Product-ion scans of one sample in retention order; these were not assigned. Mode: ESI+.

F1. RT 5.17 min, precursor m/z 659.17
528.228 83
529.282 46
555.270 173
556.233 87
571.298 69
572.320 200
573.248 74
587.198 130
588.274 65
599.297 138
600.289 70
603.266 82
604.248 55
609.207 116
610.275 58
613.258 81
615.189 999
616.224 382
631.173 177
632.242 92
641.218 262
642.372 125

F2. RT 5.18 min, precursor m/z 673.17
527.308 93
530.330 35
537.092 44
555.347 149
558.313 111
581.270 33
585.256 132
586.361 309
595.321 56
599.279 31
601.339 45
609.280 48
613.251 383
614.290 198
617.311 181
623.257 216
627.272 171
641.241 999
642.387 47
645.269 389
654.667 85
655.293 266

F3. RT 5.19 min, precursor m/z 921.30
565.336 18
592.401 17
593.261 133
594.305 20
611.374 28
615.328 13
623.269 45
625.178 460
626.253 32
627.268 22
641.276 999
642.316 492
643.220 726
644.287 60
645.345 15
887.404 32
888.459 17
889.465 20
893.653 13
901.452 14
902.473 12
903.419 39

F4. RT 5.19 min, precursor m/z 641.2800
509.251 13
537.255 110
538.292 54
569.342 12
581.204 35
582.294 34
592.261 29
597.077 20
598.222 21
609.245 98
610.297 68
613.243 999
614.217 492
623.211 56
624.201 32

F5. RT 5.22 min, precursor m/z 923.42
593.254 155
594.268 99
595.205 44
600.308 47
601.307 42
611.212 25
625.238 585
626.234 394
627.263 184
628.352 17
641.249 22
642.385 167
643.242 999
644.227 563
645.228 270
646.284 27
879.465 41
889.471 18
893.606 19
903.265 93
904.306 137
905.417 53

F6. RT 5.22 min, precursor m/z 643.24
537.289 31
538.292 45
539.334 53
556.158 23
565.262 37
566.353 20
583.215 70
584.272 33
592.473 20
593.236 130
594.268 97
597.222 93
598.246 53
599.438 25
610.128 23
611.196 133
612.231 71
614.168 179
615.240 482
616.264 198
625.204 999
626.229 412

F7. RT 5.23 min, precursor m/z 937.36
528.301 30
555.260 62
572.257 46
587.286 65
599.195 34
609.238 31
613.261 34
614.435 100
615.277 361
616.319 38
625.223 41
627.348 36
631.292 45
641.247 181
642.189 44
657.148 41
659.138 999
660.175 108
833.503 23
865.446 108
893.286 221
909.452 24

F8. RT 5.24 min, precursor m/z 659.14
500.336 17
527.155 20
528.295 69
555.238 197
556.400 27
559.240 39
565.225 44
569.362 39
571.279 86
572.237 122
587.213 144
599.214 142
600.260 19
603.243 106
609.287 118
613.298 120
615.205 999
616.238 52
627.202 37
631.324 188
641.190 270
642.278 28

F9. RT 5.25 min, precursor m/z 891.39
537.379 14
553.270 303
580.340 19
581.283 294
611.260 320
612.331 465
613.282 999
614.371 21
831.379 57
858.395 11
859.437 13

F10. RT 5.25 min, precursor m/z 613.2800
479.214 324
480.315 53
508.355 11
511.294 14
524.363 13
534.387 18
536.320 29
537.375 15
539.250 33
540.210 15
551.604 45
552.299 475
553.285 986
554.158 16
580.479 273
581.258 999
582.414 15
585.355 14

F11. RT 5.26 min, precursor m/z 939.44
555.219 34
572.347 31
587.298 51
588.204 32
599.215 32
614.477 82
615.252 333
616.238 220
617.246 87
627.234 34
641.244 128
642.252 88
643.216 45
658.099 27
659.214 999
660.174 466
661.242 270
865.469 77
866.542 66
893.414 250
894.413 157
895.429 72

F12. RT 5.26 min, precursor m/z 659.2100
528.367 70
555.235 166
556.330 82
565.291 45
571.451 64
572.256 124
573.325 74
587.251 114
588.255 49
599.105 156
600.261 100
603.301 114
604.330 59
609.253 126
613.266 88
615.137 999
616.267 343
627.286 45
631.240 182
632.228 73
641.205 280
642.198 104

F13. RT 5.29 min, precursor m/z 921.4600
565.309 30
582.292 19
583.250 19
592.188 20
593.239 176
594.242 74
611.338 17
615.297 18
623.217 64
625.161 646
626.247 165
627.221 27
641.263 999
642.254 723
643.202 946
644.197 215
645.188 33
887.558 32
888.575 22
893.539 16
902.774 23
903.375 89

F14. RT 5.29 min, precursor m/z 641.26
537.197 114
538.203 56
569.360 14
581.347 31
582.344 43
583.382 11
592.219 66
597.295 23
598.357 12
609.222 144
610.310 155
613.237 999
614.279 650
623.205 105
624.205 51

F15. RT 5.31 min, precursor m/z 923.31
593.296 143
594.218 91
595.194 44
597.349 17
600.299 18
601.350 24
611.236 20
625.205 632
626.217 351
627.246 194
628.289 19
641.258 29
642.508 281
643.251 999
644.229 556
645.241 244
879.351 25
889.463 19
893.387 22
903.256 144
904.269 189
905.395 46

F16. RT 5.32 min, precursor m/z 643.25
537.139 26
538.238 31
539.209 52
540.178 16
565.164 37
566.249 19
582.218 28
583.249 68
584.242 45
592.238 30
593.278 174
594.245 88
597.250 129
598.275 64
599.409 17
611.262 99
612.326 80
614.251 179
615.280 530
616.376 160
625.203 999
626.331 351

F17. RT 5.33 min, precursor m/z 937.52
528.384 39
555.269 58
572.326 49
587.304 70
599.135 37
603.439 34
609.237 35
613.375 37
614.468 100
615.290 393
616.274 92
625.179 30
631.344 52
641.231 189
642.328 67
657.322 34
658.477 117
659.225 999
660.178 262
865.489 110
893.320 222
909.402 31

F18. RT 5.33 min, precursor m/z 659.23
528.367 58
555.183 163
556.316 65
559.331 55
565.193 49
569.262 44
571.237 59
572.284 156
573.265 43
587.297 173
599.228 202
600.259 65
603.303 91
604.336 42
609.210 141
613.239 120
615.144 999
616.306 288
631.220 163
632.315 52
641.214 299
642.327 79

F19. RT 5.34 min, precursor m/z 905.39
567.299 13
595.302 22
625.273 999
626.254 537
627.301 397
628.259 17
845.503 11
873.372 13

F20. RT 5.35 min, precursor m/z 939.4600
555.305 46
572.256 26
587.256 37
614.315 87
615.250 353
616.229 200
617.282 97
627.353 25
631.262 35
641.286 128
642.235 77
643.261 52
659.187 999
660.204 503
661.227 230
662.300 31
865.462 80
866.459 67
867.475 36
893.387 229
894.385 154
895.416 69

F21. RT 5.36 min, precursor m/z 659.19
528.396 79
555.232 225
556.264 110
571.274 67
572.307 169
573.314 87
587.216 143
588.301 78
599.283 162
600.337 78
603.323 119
604.388 56
609.179 133
610.308 80
613.273 95
614.503 109
615.205 999
616.204 421
631.280 176
632.201 86
641.216 350
642.317 131

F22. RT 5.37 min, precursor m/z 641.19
535.223 10
537.193 107
569.306 12
581.240 25
582.128 12
592.236 14
597.351 15
609.175 165
610.194 76
613.258 999
614.217 48
623.148 89

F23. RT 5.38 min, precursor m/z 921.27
565.226 14
582.345 17
592.273 24
593.233 96
611.228 21
623.284 70
624.418 59
625.211 343
626.249 36
641.228 999
642.218 665
643.187 723
644.260 100
645.290 24
875.485 13
887.578 34
888.538 21
889.501 13
891.645 13
893.350 18
902.660 14
903.335 65

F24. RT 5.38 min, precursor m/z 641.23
536.209 11
537.257 96
538.309 39
568.363 11
569.211 18
581.273 23
582.320 34
592.335 52
597.277 22
598.296 11
609.246 166
610.278 129
613.253 999
614.221 508
623.118 102
624.212 48

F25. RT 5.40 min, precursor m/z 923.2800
583.295 16
593.231 104
594.254 71
595.354 32
597.297 15
611.208 17
625.194 434
626.308 246
627.268 133
641.402 40
642.466 235
643.282 999
644.307 482
645.289 220
646.116 16
875.475 17
879.523 16
889.497 24
893.431 26
903.291 180
904.277 165
905.509 41

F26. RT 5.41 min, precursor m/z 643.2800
537.308 44
538.297 62
539.349 56
540.290 25
565.213 73
566.336 51
582.428 52
583.280 128
584.298 70
592.389 44
593.216 212
594.291 95
597.258 212
598.275 98
610.217 46
611.191 185
612.221 113
614.225 274
615.292 705
616.276 226
625.179 999
626.279 361

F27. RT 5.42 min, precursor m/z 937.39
528.334 30
555.291 52
572.310 42
586.293 32
587.299 54
599.263 42
609.268 24
613.388 33
614.427 82
615.208 344
616.260 46
625.256 21
627.287 26
631.225 43
641.216 184
642.258 48
657.334 33
659.107 999
660.250 163
833.633 23
865.403 115
893.401 215

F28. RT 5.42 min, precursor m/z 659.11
528.336 63
537.133 22
555.239 151
559.256 30
565.282 45
569.421 38
571.112 63
572.267 140
587.271 126
599.219 175
600.316 39
603.242 115
609.257 133
613.274 96
615.191 999
616.235 99
627.237 38
631.276 180
632.404 34
640.198 27
641.298 273
642.301 34

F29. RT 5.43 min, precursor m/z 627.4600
479.206 64
480.204 26
481.280 18
565.591 11
566.507 127
567.307 999
568.247 496
594.183 25
595.221 58
596.288 28
599.318 37
600.329 21

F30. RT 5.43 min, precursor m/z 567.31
453.272 999
454.307 355
465.149 65
466.218 94
467.297 32
479.159 68
480.251 386
481.252 255
482.228 60
493.235 42
494.269 20
507.285 76
508.291 35
509.284 27
510.256 38
520.291 23
524.268 31
525.202 15
535.290 20
538.276 18
539.284 402
540.249 159

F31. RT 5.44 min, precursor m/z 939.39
528.348 27
555.289 33
556.362 30
587.308 46
588.377 29
614.456 78
615.294 315
616.253 195
617.218 85
631.272 31
641.246 130
642.332 80
643.276 43
659.178 999
660.214 505
661.193 218
865.468 100
866.465 54
867.469 34
893.386 209
894.368 159
895.391 67

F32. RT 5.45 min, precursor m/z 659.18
528.349 94
555.192 179
556.320 79
559.324 44
565.341 55
569.185 51
572.290 154
573.284 63
587.274 101
588.295 55
599.124 130
600.265 77
603.305 91
609.252 108
610.247 57
613.278 67
615.181 999
616.175 362
631.278 135
632.380 66
641.211 296
642.304 98

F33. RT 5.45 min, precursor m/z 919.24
609.255 16
613.316 14
615.241 14
623.196 71
624.279 11
625.297 16
639.441 11
641.202 999
642.219 123
643.229 134
644.296 17
887.483 43
888.437 12

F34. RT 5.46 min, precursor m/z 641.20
537.240 108
581.261 19
597.288 23
609.240 156
610.312 81
613.277 999
614.325 16
623.175 97

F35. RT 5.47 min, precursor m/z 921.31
565.223 16
582.267 22
583.315 17
592.205 30
593.249 58
594.310 16
615.240 18
623.261 68
624.343 45
625.285 290
626.328 28
641.247 999
642.244 655
643.228 751
644.199 132
645.315 31
875.631 14
887.402 27
888.506 26
889.531 17
893.603 15
903.317 72

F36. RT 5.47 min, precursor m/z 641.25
536.608 18
537.261 98
538.346 54
569.239 21
581.247 22
582.253 56
592.245 75
597.374 23
598.244 18
609.188 184
610.227 155
613.224 999
614.247 475
623.202 96
624.269 44

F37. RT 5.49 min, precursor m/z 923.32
583.296 13
593.309 88
594.259 37
595.180 19
597.385 14
612.321 13
625.241 311
626.256 165
627.273 92
641.248 25
642.440 200
643.314 999
644.296 462
645.280 192
646.364 21
875.531 13
889.477 16
893.486 36
894.467 24
903.359 139
904.309 170
905.325 32

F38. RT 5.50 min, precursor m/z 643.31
537.303 65
538.240 66
539.242 79
565.211 112
566.312 54
569.260 41
582.208 45
583.263 166
584.321 104
592.178 47
593.231 242
594.311 138
597.248 330
598.274 182
610.192 59
611.244 226
612.304 163
614.206 304
615.267 825
616.368 265
625.205 999
626.304 414

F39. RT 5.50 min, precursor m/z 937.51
528.323 38
555.197 65
572.308 44
573.249 24
587.308 56
599.319 39
603.337 33
609.311 27
613.333 28
614.248 76
615.226 389
616.260 96
631.274 40
641.226 157
642.255 69
657.306 43
658.505 137
659.223 999
660.231 286
865.481 108
893.346 210
894.419 42

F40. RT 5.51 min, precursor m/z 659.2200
528.309 72
555.301 169
556.290 43
559.423 34
565.299 40
571.249 51
572.274 194
573.397 34
587.259 125
599.197 148
600.370 43
603.371 91
609.242 125
613.383 86
615.176 999
616.279 212
627.274 34
631.231 195
632.348 49
640.112 47
641.199 307
642.258 54

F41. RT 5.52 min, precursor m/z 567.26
453.267 999
454.284 390
465.189 74
466.266 91
467.222 36
479.264 81
480.240 446
481.237 243
482.210 65
493.250 37
494.278 25
507.291 79
508.312 51
509.242 20
510.250 25
511.260 15
520.258 14
524.282 29
535.335 28
536.262 11
539.276 386
540.260 171

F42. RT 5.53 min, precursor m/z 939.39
555.342 44
587.230 42
588.301 29
614.503 84
615.254 330
616.215 179
617.213 79
627.274 34
631.250 32
641.252 131
642.311 92
643.304 55
659.183 999
660.213 475
661.184 233
662.325 35
865.466 81
866.560 59
867.447 27
893.407 254
894.415 144
895.485 72

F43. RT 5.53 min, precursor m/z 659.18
528.289 62
555.162 189
556.242 76
559.157 48
571.413 65
572.273 170
573.238 70
587.345 103
588.246 67
599.278 129
600.251 103
603.255 110
604.235 48
609.311 126
613.220 106
615.141 999
616.177 372
627.263 61
631.212 179
632.259 77
641.234 277
642.249 134

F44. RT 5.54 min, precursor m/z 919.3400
581.165 12
582.368 17
592.359 14
609.234 19
613.402 13
615.328 11
623.231 70
624.218 27
625.205 19
639.401 13
641.233 999
642.186 208
643.205 142
644.320 36
887.380 60
888.551 24

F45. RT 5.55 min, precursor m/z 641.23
537.224 90
569.261 14
581.203 27
582.259 16
592.354 31
597.276 25
608.637 16
609.259 160
610.304 114
613.296 999
614.299 67
623.173 98
624.264 18

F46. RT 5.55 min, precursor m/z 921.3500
582.286 29
583.288 27
592.282 24
593.302 73
594.206 22
597.280 20
609.207 23
611.276 21
615.379 28
623.204 66
624.225 42
625.265 291
626.301 29
641.283 999
642.276 684
643.230 955
644.253 193
645.358 41
887.511 38
893.556 27
902.613 35
903.301 136

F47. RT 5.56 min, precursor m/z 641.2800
535.325 10
537.244 98
538.247 55
569.275 22
581.210 14
582.222 59
592.253 92
597.242 26
598.250 22
609.235 202
610.265 141
613.239 999
614.234 533
623.172 127
624.253 60

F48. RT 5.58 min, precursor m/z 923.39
583.239 14
593.236 40
594.266 30
595.394 14
597.243 16
611.299 16
625.225 252
626.302 155
627.288 72
641.231 24
642.234 134
643.250 999
644.251 483
645.222 229
646.196 30
889.445 20
893.482 42
894.462 35
895.506 14
903.418 169
904.293 247
905.275 49

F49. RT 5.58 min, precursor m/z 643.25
537.211 89
538.192 70
539.235 70
565.202 152
566.268 82
569.211 49
583.236 156
584.299 87
592.271 55
593.270 249
594.315 115
597.230 400
598.276 244
610.250 49
611.274 253
612.237 132
614.347 257
615.285 803
616.373 217
624.178 40
625.280 999
626.349 337

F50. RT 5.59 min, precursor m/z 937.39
528.358 38
555.242 59
572.291 57
586.424 35
587.281 61
599.318 37
613.367 38
614.447 92
615.228 383
616.175 51
627.281 53
631.241 49
641.199 240
642.250 69
657.331 95
658.498 193
659.215 999
660.159 182
865.525 104
891.445 35
893.290 218
919.420 38

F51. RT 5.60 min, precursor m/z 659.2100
528.300 65
555.303 178
556.311 35
559.215 60
565.287 33
569.325 32
571.220 78
572.310 188
587.257 166
599.301 238
600.284 55
603.311 120
609.238 167
613.284 95
615.147 999
616.199 110
627.257 39
631.232 175
632.182 44
640.155 34
641.258 306
642.384 47

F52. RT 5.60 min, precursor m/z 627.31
479.258 101
480.211 46
481.235 22
566.409 59
567.299 999
568.294 478
594.301 28
595.301 59
596.258 23
599.281 22
600.289 16

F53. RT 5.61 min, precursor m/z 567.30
453.271 999
454.297 410
465.244 75
466.216 99
467.323 37
479.181 69
480.239 410
481.244 284
482.244 66
493.249 26
494.381 27
507.278 71
508.259 38
509.240 18
510.270 16
520.241 10
524.297 26
535.297 29
538.554 23
539.304 386
540.316 159

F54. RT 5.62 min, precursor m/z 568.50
415.346 33
453.186 178
454.304 396
455.364 199
458.463 31
466.277 38
467.265 38
476.352 999
477.357 37
480.174 96
481.239 207
482.250 115
483.258 31
508.248 33
509.238 30
535.356 29
539.389 103
540.299 167
541.389 79
549.503 40
550.569 81
551.574 35

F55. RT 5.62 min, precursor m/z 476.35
159.142 237
175.201 193
183.164 214
187.176 380
197.145 201
201.060 253
211.234 241
239.183 424
253.263 230
255.109 203
265.229 178
270.283 192
271.239 238
272.243 366
283.185 213
311.320 180
323.272 272
370.233 279
384.281 200
443.466 339
458.428 999
461.368 344

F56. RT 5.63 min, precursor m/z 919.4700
581.226 12
582.271 22
592.218 30
609.183 27
610.307 11
613.269 13
615.290 13
623.214 70
624.213 33
625.277 23
641.210 999
642.298 346
643.251 155
644.244 47
886.645 14
887.533 45
888.531 27
891.380 11

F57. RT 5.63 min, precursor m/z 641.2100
509.175 11
535.316 15
536.255 11
537.230 95
538.285 26
569.171 18
581.309 22
582.329 37
592.239 59
597.222 23
608.589 15
609.256 173
610.212 131
613.272 999
614.240 183
623.186 89
624.218 25

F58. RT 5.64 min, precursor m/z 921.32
582.210 24
583.229 21
592.255 21
593.242 45
597.303 26
609.238 17
611.300 19
615.349 21
623.180 60
624.175 38
625.262 229
626.256 23
641.208 854
642.217 630
643.233 999
644.239 143
645.343 31
875.630 19
887.455 37
888.459 25
893.506 33
903.262 127

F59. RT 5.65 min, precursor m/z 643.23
537.305 75
538.236 98
539.278 44
549.335 25
565.273 150
569.413 39
582.391 119
583.269 175
584.285 46
592.222 144
593.229 217
597.268 409
598.372 30
610.209 358
611.237 353
612.333 119
614.229 999
615.286 712
616.297 49
624.146 131
625.264 619
626.356 55

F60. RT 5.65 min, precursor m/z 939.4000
555.310 37
587.312 47
588.373 29
614.452 63
615.321 367
616.282 177
617.326 81
627.424 54
628.333 30
641.210 143
642.250 101
643.283 52
658.522 96
659.227 999
660.240 513
661.241 249
865.460 93
866.534 60
893.380 259
894.401 153
895.424 76
909.525 32

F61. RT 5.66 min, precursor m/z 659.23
528.365 56
555.184 173
556.333 84
559.243 55
571.196 86
572.252 233
573.276 50
587.288 126
588.319 65
599.217 142
600.245 94
603.303 93
609.208 129
610.364 67
613.240 94
615.175 999
616.257 418
627.269 57
631.269 179
632.368 83
641.282 335
642.368 108

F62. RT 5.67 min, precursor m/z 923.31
583.287 14
593.247 34
594.265 22
597.297 22
625.249 195
626.259 132
627.271 65
641.192 20
642.246 110
643.278 999
644.249 469
645.221 212
646.202 17
875.486 17
876.517 13
889.390 12
893.412 47
894.489 35
895.555 16
903.287 177
904.268 253
905.349 34

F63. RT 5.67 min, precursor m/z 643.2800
537.300 109
538.255 80
539.290 59
565.233 199
566.276 103
569.291 49
582.405 41
583.219 204
584.305 106
592.485 62
593.250 289
594.300 151
597.234 567
598.266 311
610.321 59
611.291 218
612.376 164
614.261 178
615.281 800
616.244 261
625.259 999
626.215 475

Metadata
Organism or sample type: Prochlorococcus marinus
Mass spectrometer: LTQ XL
Preparation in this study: Total lipid extract of culture; LTQ XL mass spectrometry, positive ion mode.
Method: LTQ XL, positive mode
Extract: total lipid extract
Material: culture cells
Strain: MIT 9215
Title: Prochlorococcus marinus str. MIT 9215 TLE positive mode
